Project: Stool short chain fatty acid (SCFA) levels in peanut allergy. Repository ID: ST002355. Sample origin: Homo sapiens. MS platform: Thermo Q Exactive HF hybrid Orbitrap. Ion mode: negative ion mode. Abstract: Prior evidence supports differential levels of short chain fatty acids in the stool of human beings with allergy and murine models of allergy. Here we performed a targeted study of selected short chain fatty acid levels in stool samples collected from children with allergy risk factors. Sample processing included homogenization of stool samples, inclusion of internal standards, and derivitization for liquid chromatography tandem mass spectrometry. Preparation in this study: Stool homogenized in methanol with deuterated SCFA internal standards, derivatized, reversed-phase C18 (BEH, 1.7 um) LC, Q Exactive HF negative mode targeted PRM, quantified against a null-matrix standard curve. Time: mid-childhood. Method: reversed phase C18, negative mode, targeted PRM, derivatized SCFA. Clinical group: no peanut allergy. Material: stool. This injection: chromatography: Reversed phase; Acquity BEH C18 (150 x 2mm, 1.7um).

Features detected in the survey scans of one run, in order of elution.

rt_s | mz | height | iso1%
298 | 237.9562 | 6.3e3 | -
298 | 250.9160 | 5.9e3 | -
298 | 213.8875 | 5.5e3 | -
298 | 318.8755 | 5.5e3 | -
298 | 401.8832 | 5.2e3 | -
298 | 169.0864 | 7.3e3 | -
298 | 222.9062 | 6.3e3 | -
298 | 182.9881 | 5.9e3 | -
298 | 226.9007 | 6.9e3 | -
298 | 195.9068 | 6.1e3 | -
298 | 166.0131 | 5.7e3 | -
298 | 336.8596 | 5.4e3 | -
299 | 183.9128 | 8.3e3 | -
299 | 366.9314 | 7.1e3 | -
299 | 419.8893 | 6.2e3 | -
299 | 316.8969 | 6.0e3 | -
299 | 288.9151 | 5.3e3 | -
299 | 154.9458 | 5.2e3 | -
299 | 155.8734 | 7.7e3 | -
299 | 215.9265 | 6.1e3 | -
299 | 199.8994 | 1.5e4 | -
299 | 181.0158 | 1.2e4 | -
299 | 243.0108 | 6.9e3 | -
299 | 327.9073 | 5.8e3 | -
299 | 199.9210 | 5.3e3 | -
299 | 164.9987 | 5.1e3 | -
299 | 325.8628 | 9.7e3 | -
299 | 325.9070 | 6.6e3 | -
299 | 164.8949 | 6.4e3 | -
299 | 332.9327 | 6.0e3 | -
299 | 337.8947 | 5.6e3 | -
299 | 288.9016 | 5.3e3 | -
299 | 168.9197 | 5.3e3 | -
299 | 352.9201 | 5.1e3 | -
300 | 174.9963 | 2.4e4 | -
300 | 271.9249 | 8.7e3 | -
300 | 271.9023 | 8.2e3 | -
300 | 401.8832 | 6.9e3 | -
300 | 207.0510 | 6.5e3 | -
300 | 360.9750 | 6.1e3 | -
300 | 209.9291 | 5.5e3 | -
300 | 231.8714 | 5.3e3 | -
300 | 168.9054 | 7.4e3 | -
300 | 226.8712 | 6.2e3 | -
300 | 362.9417 | 5.7e3 | -
300 | 246.8865 | 5.2e3 | -
300 | 216.9371 | 6.0e3 | -
300 | 187.8607 | 5.3e3 | -
301 | 222.8860 | 6.6e3 | -
301 | 283.9546 | 6.5e3 | -
301 | 168.9054 | 9.1e3 | -
301 | 295.1052 | 6.5e3 | -
301 | 377.0958 | 8.3e3 | -
301 | 194.9665 | 5.4e3 | -
302 | 281.8553 | 5.6e3 | -
302 | 206.0570 | 2.3e4 | -
302 | 228.9942 | 6.8e3 | -
302 | 301.8785 | 6.2e3 | -
302 | 180.8131 | 6.2e3 | -
302 | 355.8622 | 6.0e3 | -
302 | 171.9405 | 6.0e3 | -
302 | 428.0931 | 2.5e4 | -
302 | 422.8860 | 6.1e3 | -
302 | 210.9300 | 5.9e3 | -
302 | 225.0620 | 5.7e3 | -
303 | 255.9222 | 8.1e3 | -
303 | 384.8630 | 7.6e3 | -
303 | 187.9341 | 6.6e3 | -
303 | 266.9103 | 6.2e3 | -
303 | 314.1000 | 1.1e4 | -
303 | 357.0849 | 7.7e3 | -
303 | 177.9405 | 6.1e3 | -
303 | 227.9668 | 5.3e3 | -
303 | 174.9977 | 1.7e4 | -
303 | 235.9922 | 1.4e4 | -
303 | 222.0885 | 6.3e3 | -
303 | 186.9336 | 5.7e3 | -
303 | 349.8431 | 5.5e3 | -
303 | 456.8797 | 5.1e3 | -
303 | 350.0767 | 1.4e4 | -
303 | 256.9374 | 7.3e3 | -
303 | 218.9999 | 5.2e3 | -
304 | 334.1164 | 1.9e4 | -
304 | 354.8965 | 7.8e3 | -
304 | 162.9819 | 6.0e3 | -
304 | 164.8949 | 5.2e3 | -
304 | 207.0510 | 5.9e3 | -
304 | 264.8727 | 5.9e3 | -
304 | 179.9807 | 5.6e3 | -
305 | 427.1478 | 2.6e4 | 27
305 | 199.8992 | 1.6e4 | -
305 | 245.1607 | 6.0e3 | -
305 | 483.8550 | 5.9e3 | -
305 | 190.9042 | 5.5e3 | -
305 | 363.8894 | 6.9e3 | -
305 | 344.9797 | 6.4e3 | -
305 | 243.0109 | 6.2e3 | -
305 | 394.8425 | 5.3e3 | -
305 | 265.9281 | 5.2e3 | -
305 | 190.9750 | 5.2e3 | -
305 | 174.9962 | 2.3e4 | -
305 | 235.9900 | 1.9e4 | -
305 | 181.0158 | 1.2e4 | -
305 | 207.9842 | 7.9e3 | -
305 | 174.9335 | 6.3e3 | -
306 | 199.0021 | 8.0e3 | -
306 | 156.9151 | 7.9e3 | -
306 | 213.9037 | 5.3e3 | -
306 | 289.8907 | 5.1e3 | -
306 | 220.9129 | 5.1e3 | -
306 | 168.9056 | 9.6e3 | -
306 | 392.7815 | 6.1e3 | -
306 | 414.8907 | 5.9e3 | -
306 | 385.9398 | 5.6e3 | -
306 | 308.9075 | 5.5e3 | -
306 | 489.8719 | 6.2e3 | -
306 | 383.8521 | 5.9e3 | -
307 | 226.9003 | 6.0e3 | -
307 | 363.8915 | 5.9e3 | -
307 | 366.8704 | 6.2e3 | -
307 | 169.0113 | 5.4e3 | -
307 | 199.8991 | 1.4e4 | -
307 | 180.8129 | 8.5e3 | -
307 | 400.9102 | 6.9e3 | -
307 | 226.8996 | 6.7e3 | -
307 | 300.9325 | 5.9e3 | -
307 | 362.9417 | 5.4e3 | -
308 | 322.1527 | 1.3e4 | -
308 | 227.9669 | 6.0e3 | -
308 | 391.8889 | 5.4e3 | -
308 | 175.1162 | 5.6e3 | -
309 | 237.9078 | 6.1e3 | -
309 | 254.9419 | 6.0e3 | -
309 | 180.0410 | 5.6e3 | -
309 | 174.9966 | 2.3e4 | -
309 | 235.9905 | 1.7e4 | -
309 | 199.8992 | 1.4e4 | -
309 | 181.0158 | 1.1e4 | -
309 | 207.9842 | 8.7e3 | -
309 | 274.9608 | 6.5e3 | -
309 | 166.0137 | 6.2e3 | -
309 | 243.0103 | 5.7e3 | -
309 | 308.1371 | 1.5e4 | -
309 | 178.9937 | 7.5e3 | -
309 | 215.9265 | 6.7e3 | -
309 | 225.0620 | 5.7e3 | -
309 | 168.9197 | 5.5e3 | -
309 | 270.0737 | 5.5e3 | -
309 | 296.8908 | 5.4e3 | -
310 | 389.9415 | 9.2e3 | -
310 | 271.9249 | 7.6e3 | -
310 | 363.0041 | 7.0e3 | -
310 | 185.0428 | 6.8e3 | -
310 | 334.8812 | 6.6e3 | -
310 | 360.9783 | 2.9e4 | -
310 | 174.9144 | 2.5e4 | -
310 | 362.9758 | 2.1e4 | -
310 | 361.9679 | 1.3e4 | -
310 | 387.9444 | 1.3e4 | -
310 | 389.0257 | 1.1e4 | -
310 | 396.9546 | 8.9e3 | -
310 | 323.0349 | 8.5e3 | -
310 | 164.9987 | 6.9e3 | -
310 | 288.9016 | 6.7e3 | -
310 | 284.9549 | 6.2e3 | -
310 | 399.9701 | 6.0e3 | -
310 | 249.9423 | 5.8e3 | -
310 | 464.8797 | 5.6e3 | -
310 | 303.9326 | 5.4e3 | -
310 | 467.0418 | 2.0e4 | -
310 | 397.9730 | 1.7e4 | -
310 | 180.9293 | 1.2e4 | -
310 | 347.1117 | 1.1e4 | -
310 | 188.9488 | 7.7e3 | -
310 | 363.8894 | 6.1e3 | -
310 | 155.0707 | 5.7e3 | -
310 | 430.9917 | 7.5e3 | -
310 | 411.8556 | 7.4e3 | -
310 | 323.9388 | 6.3e3 | -
310 | 365.0045 | 5.5e3 | -
311 | 475.9895 | 2.9e4 | -
311 | 321.0378 | 2.8e4 | -
311 | 461.0252 | 2.6e4 | -
311 | 361.0469 | 1.6e4 | -
311 | 168.9056 | 9.2e3 | -
311 | 231.8714 | 5.3e3 | -
311 | 359.9701 | 1.8e4 | -
311 | 348.0569 | 1.6e4 | -
311 | 394.0407 | 8.1e3 | -
311 | 256.9375 | 5.4e3 | -
311 | 350.1478 | 6.1e3 | -
312 | 359.8534 | 5.8e3 | -
312 | 154.9458 | 5.5e3 | -
312 | 193.9264 | 6.5e3 | -
312 | 365.9029 | 5.9e3 | -
312 | 310.8582 | 5.8e3 | -
312 | 254.9420 | 5.8e3 | -
312 | 389.8924 | 7.8e3 | -
312 | 294.9154 | 6.3e3 | -
312 | 207.0510 | 5.8e3 | -
